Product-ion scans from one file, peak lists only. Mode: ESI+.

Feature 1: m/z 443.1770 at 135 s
[
	86.096;0.09
	110.071;0.24
	156.077;0.55
	269.161;0.21
	443.177;1.00
]

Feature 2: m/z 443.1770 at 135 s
[
	110.071;0.33
	156.077;0.60
	269.161;0.48
	443.177;1.00
]

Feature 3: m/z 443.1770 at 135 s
[
	86.096;0.35
	110.071;1.00
	156.077;0.59
	269.161;0.21
	443.177;0.27
]

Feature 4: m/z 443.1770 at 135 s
[
	86.096;0.18
	110.071;1.00
	156.077;0.55
	269.161;0.38
	443.177;0.29
]

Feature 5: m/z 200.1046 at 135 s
[
	127.089;0.09
	155.111;0.12
	156.087;0.59
	182.094;0.04
	200.105;1.00
]

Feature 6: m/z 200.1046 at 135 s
[
	127.089;0.11
	155.111;0.14
	156.087;0.66
	182.094;0.05
	200.105;1.00
]

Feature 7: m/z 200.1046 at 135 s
[
	156.087;0.73
	200.105;1.00
]

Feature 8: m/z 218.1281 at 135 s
[
	155.111;0.05
	156.087;0.29
	171.120;0.04
	200.105;1.00
	218.127;0.17
]

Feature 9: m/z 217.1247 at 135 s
[
	155.085;0.08
	156.087;0.30
	199.102;0.41
	200.105;1.00
	217.127;0.07
]

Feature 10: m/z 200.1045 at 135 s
[
	124.084;0.06
	126.100;0.06
	127.089;0.84
	153.096;0.07
	154.104;0.15
	155.111;0.28
	156.087;1.00
	182.094;0.10
	200.105;0.61
]

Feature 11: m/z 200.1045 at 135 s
[
	127.089;0.93
	154.104;0.17
	155.111;0.30
	156.087;1.00
	200.105;0.70
]

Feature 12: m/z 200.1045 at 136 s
[
	188.071;0.66
	189.074;0.08
	200.105;1.00
]

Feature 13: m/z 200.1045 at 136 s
[
	127.089;0.11
	155.111;0.13
	156.087;0.61
	182.094;0.04
	200.105;1.00
]

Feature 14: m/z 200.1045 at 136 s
[
	127.089;0.13
	155.111;0.13
	156.087;0.75
	200.105;1.00
]

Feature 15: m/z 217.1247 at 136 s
[
	155.084;0.09
	156.087;0.33
	199.102;0.42
	200.105;1.00
]

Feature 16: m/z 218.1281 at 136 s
[
	127.089;0.42
	142.108;0.12
	153.096;0.05
	154.104;0.06
	155.111;0.24
	156.087;0.87
	171.120;0.09
	182.094;0.09
	200.105;1.00
]

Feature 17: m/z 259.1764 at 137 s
[
	195.123;1.00
	196.126;0.09
	197.128;0.08
	217.105;0.48
	259.176;0.74
]

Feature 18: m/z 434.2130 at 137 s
[
	434.213;1.00
]

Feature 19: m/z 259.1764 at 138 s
[
	259.176;1.00
]

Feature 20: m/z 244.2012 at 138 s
[
	92.110;1.00
	244.201;0.37
]

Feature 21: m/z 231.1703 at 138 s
[
	86.096;1.00
	231.170;0.37
]

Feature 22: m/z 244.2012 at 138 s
[
	74.087;0.12
	92.110;1.00
	244.202;0.06
]

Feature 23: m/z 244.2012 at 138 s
[
	231.170;0.14
	244.201;1.00
]

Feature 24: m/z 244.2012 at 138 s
[
	92.110;1.00
	244.201;0.29
]

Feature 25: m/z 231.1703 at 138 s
[
	86.096;1.00
	231.170;0.35
]

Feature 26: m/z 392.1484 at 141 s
[
	392.148;1.00
]

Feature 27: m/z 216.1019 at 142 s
[
	216.102;1.00
]

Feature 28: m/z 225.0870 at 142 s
[
	207.076;1.00
	225.088;0.87
]

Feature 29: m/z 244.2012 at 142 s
[
	77.091;1.00
	92.110;0.30
	139.119;0.08
	197.193;0.06
	244.201;0.51
]

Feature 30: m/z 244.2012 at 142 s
[
	77.091;0.60
	92.110;1.00
	244.201;0.59
]
